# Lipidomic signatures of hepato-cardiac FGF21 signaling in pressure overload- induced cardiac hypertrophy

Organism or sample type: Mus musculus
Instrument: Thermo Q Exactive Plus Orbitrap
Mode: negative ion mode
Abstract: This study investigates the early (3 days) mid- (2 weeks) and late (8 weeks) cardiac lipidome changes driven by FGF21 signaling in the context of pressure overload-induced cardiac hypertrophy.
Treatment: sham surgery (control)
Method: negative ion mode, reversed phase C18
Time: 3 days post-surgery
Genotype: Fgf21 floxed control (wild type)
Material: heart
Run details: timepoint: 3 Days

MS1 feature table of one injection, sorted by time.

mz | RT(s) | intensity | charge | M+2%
517.031 | 123 | 6.9e4 | - | -
712.442 | 123 | 6.5e4 | - | -
180.991 | 123 | 6.4e4 | - | -
303.234 | 124 | 1.3e5 | 1 | -
552.368 | 124 | 7.9e4 | - | -
349.014 | 124 | 7.1e4 | - | -
432.162 | 125 | 1.5e5 | - | -
229.861 | 129 | 9.7e4 | - | -
429.175 | 130 | 2.6e5 | 1 | -
554.384 | 130 | 1.5e5 | 1 | -
458.178 | 130 | 9.7e4 | 1 | -
201.940 | 131 | 7.3e4 | - | -
401.881 | 132 | 1.8e5 | 1 | -
230.988 | 132 | 7.4e4 | - | -
308.998 | 132 | 6.8e4 | - | -
423.008 | 132 | 6.7e4 | - | -
424.157 | 133 | 1.2e5 | - | -
204.940 | 133 | 1.0e5 | - | -
456.833 | 133 | 8.8e4 | - | -
161.893 | 133 | 8.1e4 | - | -
212.997 | 134 | 8.4e4 | - | -
522.139 | 134 | 1.5e5 | 1 | -
681.039 | 134 | 6.9e4 | - | -
279.233 | 135 | 9.3e4 | - | -
409.165 | 135 | 8.1e4 | - | -
230.988 | 135 | 8.1e4 | - | -
245.004 | 135 | 7.2e4 | - | -
164.894 | 135 | 7.2e4 | - | -
202.939 | 135 | 8.1e4 | - | -
395.015 | 135 | 7.2e4 | - | -
466.331 | 139 | 9.2e4 | - | -
417.877 | 140 | 9.5e4 | - | -
200.851 | 141 | 1.9e5 | - | -
287.904 | 141 | 1.5e5 | - | -
197.856 | 141 | 9.6e4 | - | -
299.777 | 142 | 7.3e4 | - | -
405.174 | 148 | 7.9e4 | - | -
465.296 | 151 | 6.9e4 | - | -
215.845 | 153 | 2.4e5 | - | -
396.219 | 154 | 9.8e4 | 1 | -
219.832 | 154 | 1.4e5 | - | -
300.785 | 154 | 9.5e4 | - | -
596.394 | 158 | 3.0e5 | 1 | -
234.820 | 158 | 1.0e5 | - | -
277.875 | 163 | 7.1e4 | - | -
256.955 | 167 | 7.4e4 | - | -
441.204 | 169 | 2.6e5 | - | -
356.160 | 169 | 7.5e4 | - | -
384.162 | 171 | 3.3e5 | 1 | -
498.139 | 171 | 1.2e5 | 1 | -
198.941 | 171 | 6.7e4 | - | -
220.887 | 172 | 8.6e4 | - | -
400.157 | 172 | 8.0e4 | - | -
657.039 | 173 | 7.1e4 | - | -
387.027 | 174 | 1.0e5 | - | -
337.030 | 174 | 9.6e4 | - | -
333.019 | 174 | 9.5e4 | - | -
529.031 | 174 | 9.2e4 | - | -
308.998 | 174 | 8.9e4 | - | -
197.002 | 174 | 8.6e4 | - | -
369.036 | 174 | 8.2e4 | - | -
561.037 | 174 | 8.2e4 | - | -
230.988 | 174 | 7.1e4 | - | -
427.021 | 174 | 6.7e4 | - | -
336.994 | 174 | 6.4e4 | - | -
437.024 | 175 | 9.2e4 | - | -
245.004 | 175 | 7.7e4 | - | -
593.044 | 175 | 6.9e4 | - | -
193.086 | 175 | 6.6e4 | - | -
511.040 | 176 | 8.0e4 | - | -
579.028 | 176 | 7.7e4 | - | -
566.712 | 176 | 6.4e4 | - | -
514.224 | 177 | 2.1e5 | 1 | -
332.827 | 177 | 1.8e5 | - | -
491.784 | 177 | 1.3e5 | - | -
757.085 | 177 | 9.2e4 | - | -
383.190 | 177 | 7.8e4 | - | -
297.153 | 178 | 1.5e5 | - | -
531.187 | 178 | 1.4e5 | - | -
440.224 | 178 | 1.1e5 | - | -
519.187 | 178 | 9.9e4 | - | -
525.188 | 178 | 9.9e4 | - | -
417.017 | 178 | 7.8e4 | - | -
535.182 | 178 | 7.4e4 | - | -
565.714 | 178 | 7.2e4 | - | -
882.551 | 178 | 6.5e4 | - | -
339.201 | 178 | 2.7e5 | - | -
843.491 | 178 | 2.5e5 | 1 | 41
780.522 | 178 | 2.3e5 | 1 | -
841.490 | 178 | 2.0e5 | 1 | -
840.491 | 178 | 1.7e5 | - | -
340.860 | 178 | 1.6e5 | - | -
202.862 | 178 | 1.5e5 | - | -
490.786 | 178 | 1.5e5 | - | -
379.180 | 178 | 1.4e5 | - | -
837.491 | 178 | 1.3e5 | - | -
489.789 | 178 | 1.2e5 | - | -
265.148 | 178 | 1.0e5 | - | -
451.326 | 178 | 9.8e4 | - | -
530.188 | 178 | 9.8e4 | - | -
